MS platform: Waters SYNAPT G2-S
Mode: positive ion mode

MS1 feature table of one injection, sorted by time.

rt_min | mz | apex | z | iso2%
13.59 | 111.969 | 6.6e2 | - | -
13.59 | 105.964 | 4.1e2 | - | -
13.65 | 113.964 | 7.5e3 | - | -
13.65 | 144.992 | 6.2e2 | - | -
13.65 | 139.963 | 5.7e2 | - | -
13.65 | 135.992 | 5.5e2 | - | -
13.65 | 100.932 | 4.8e2 | - | -
13.65 | 124.976 | 4.3e2 | - | -
13.72 | 141.958 | 8.9e3 | - | -
13.72 | 137.987 | 8.7e3 | 1 | -
13.72 | 223.907 | 1.0e3 | - | -
13.72 | 113.940 | 4.6e2 | - | -
13.78 | 126.971 | 6.7e3 | 1 | 2
13.78 | 142.966 | 4.2e3 | 1 | -
13.78 | 131.950 | 2.5e3 | - | -
13.78 | 124.956 | 1.3e3 | - | -
13.78 | 117.935 | 1.3e3 | - | -
13.78 | 218.927 | 7.8e2 | - | -
13.78 | 143.054 | 7.5e2 | - | -
13.78 | 112.956 | 7.4e2 | - | -
13.78 | 186.957 | 4.0e2 | - | -
13.86 | 158.961 | 2.7e3 | - | -
13.86 | 114.971 | 1.8e3 | - | -
13.86 | 159.956 | 1.5e3 | 1 | -
13.86 | 101.940 | 1.3e3 | - | -
13.86 | 181.933 | 7.1e2 | - | -
13.86 | 262.857 | 6.7e2 | - | -
13.86 | 115.965 | 6.3e2 | - | -
13.86 | 192.948 | 5.6e2 | - | -
13.86 | 192.921 | 4.2e2 | - | -
13.86 | 149.961 | 4.0e2 | - | -
13.92 | 172.977 | 3.1e3 | 1 | -
13.92 | 145.930 | 8.7e2 | - | -
13.96 | 237.934 | 5.6e2 | - | -
13.96 | 179.063 | 4.1e2 | - | -
13.96 | 222.958 | 4.0e2 | - | -
14.09 | 196.912 | 4.0e2 | - | -
14.36 | 312.079 | 4.6e2 | - | -
14.47 | 144.993 | 4.7e2 | - | -
